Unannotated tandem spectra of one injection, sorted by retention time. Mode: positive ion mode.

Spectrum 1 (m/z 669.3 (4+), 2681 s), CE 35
strong (>30%): 568.9 651.3 726.4 769.9 826.5
medium (5-30%): 512.4 612.3 627.6 653.1 768.0

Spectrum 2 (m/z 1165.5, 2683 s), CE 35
strong (>30%): 1101.6

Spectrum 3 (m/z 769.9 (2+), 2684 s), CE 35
strong (>30%): 413.4 526.4 570.8 627.5 676.9 752.2 898.5 1026.7 1140.6 1263.8

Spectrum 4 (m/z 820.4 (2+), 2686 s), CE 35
strong (>30%): 538.3 701.4 713.4 939.4 1165.6
medium (5-30%): 409.2 961.6 1102.5 1231.5 1278.7

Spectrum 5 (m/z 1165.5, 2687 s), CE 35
strong (>30%): 1101.6

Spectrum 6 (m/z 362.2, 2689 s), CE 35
strong (>30%): 214.9 317.0
medium (5-30%): 120.1 187.0 344.1
weak (<5%): 320.9

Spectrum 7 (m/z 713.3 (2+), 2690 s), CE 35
strong (>30%): 696.0 701.4 814.5 961.6 1165.7
medium (5-30%): 409.3 538.4 548.3 681.4 695.3

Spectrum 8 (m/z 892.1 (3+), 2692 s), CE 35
strong (>30%): 653.0 711.6 785.4 1140.5 1141.7 1200.5 1201.4 1253.7 1264.9 1421.7

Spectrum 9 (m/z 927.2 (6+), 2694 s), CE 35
strong (>30%): 780.2 858.6 882.2 900.3 903.7 1129.5 1138.6 1144.3 1157.7 1201.2

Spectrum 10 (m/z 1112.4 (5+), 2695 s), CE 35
strong (>30%): 958.9 1053.2 1171.4 1196.5 1225.0 1281.7 1437.6
medium (5-30%): 951.4 1220.4 1438.4

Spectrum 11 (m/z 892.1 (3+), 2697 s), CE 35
strong (>30%): 652.9 711.6 785.6 1140.6 1141.6 1200.1 1200.9 1253.8 1264.7 1265.7

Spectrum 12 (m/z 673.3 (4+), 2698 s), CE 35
strong (>30%): 570.9 577.0 627.4 660.9 726.6 769.9 770.6 826.8
medium (5-30%): 520.4 655.2

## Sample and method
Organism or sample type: Homo sapiens
Mass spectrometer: Thermo LTQ XL
Treatment: exercise on treadmill
Material: sweat
Method: gel loaded with 2ug_Protein
Fraction: gel slice C
Sample: chromatography: Reversed phase; Easy-Spray PepMap 50µm x 150µm, 100Å, 2µm
Dataset: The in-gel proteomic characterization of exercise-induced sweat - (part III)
